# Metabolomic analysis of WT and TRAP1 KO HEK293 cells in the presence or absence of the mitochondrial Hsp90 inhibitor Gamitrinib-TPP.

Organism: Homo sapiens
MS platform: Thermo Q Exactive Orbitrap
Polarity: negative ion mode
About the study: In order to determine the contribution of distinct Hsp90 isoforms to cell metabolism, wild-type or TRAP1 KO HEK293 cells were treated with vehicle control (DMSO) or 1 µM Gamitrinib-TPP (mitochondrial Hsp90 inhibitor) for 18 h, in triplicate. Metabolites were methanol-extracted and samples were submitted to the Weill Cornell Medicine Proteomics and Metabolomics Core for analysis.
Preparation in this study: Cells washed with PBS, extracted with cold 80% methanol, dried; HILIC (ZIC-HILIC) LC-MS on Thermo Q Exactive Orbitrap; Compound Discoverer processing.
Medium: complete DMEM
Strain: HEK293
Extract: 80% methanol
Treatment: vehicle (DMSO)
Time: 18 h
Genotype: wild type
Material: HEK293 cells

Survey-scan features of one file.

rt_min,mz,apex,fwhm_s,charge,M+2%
10.67,383.081,1.2e5,9,-,-
10.67,82.972,1.2e5,14,-,-
10.67,218.067,1.2e5,6,-,-
10.67,125.946,1.2e5,12,-,-
10.67,433.974,1.0e5,17,-,-
10.67,328.062,9.7e4,8,-,-
10.67,277.931,9.6e4,8,-,-
10.67,260.918,9.6e4,5,-,-
10.67,690.021,9.4e4,7,-,-
10.67,433.896,9.3e4,11,-,-
10.67,337.126,9.1e4,7,-,-
10.67,192.959,8.5e4,39,-,-
10.67,338.895,8.0e4,19,-,-
10.67,278.929,6.3e4,7,-,-
10.67,108.920,5.1e4,8,-,-
10.67,216.965,5.0e4,9,-,-
10.69,140.976,4.6e5,14,-,-
10.69,96.988,4.1e5,22,-,-
10.69,70.946,4.1e5,16,-,-
10.69,253.942,3.3e5,19,-,-
10.69,87.973,3.1e5,14,-,-
10.69,236.928,2.7e5,20,-,-
10.69,89.970,2.6e5,15,-,-
10.69,124.001,2.5e5,12,-,-
10.69,316.097,2.3e5,11,-,-
10.69,145.079,2.3e5,12,-,-
10.69,286.978,2.2e5,21,-,-
10.69,197.973,2.0e5,16,-,-
10.69,380.906,2.0e5,18,-,-
10.69,290.088,1.9e5,12,-,-
10.69,182.035,1.7e5,14,-,-
10.69,257.925,1.7e5,12,-,-
10.69,249.109,1.5e5,12,-,-
10.69,144.971,1.5e5,18,-,-
10.69,127.046,1.2e5,4,-,-
10.69,74.940,9.3e4,7,-,-
10.69,91.967,3.5e4,8,-,-
10.71,276.932,4.2e5,18,-,-
10.71,236.078,3.5e5,14,-,-
10.71,326.065,3.4e5,13,-,-
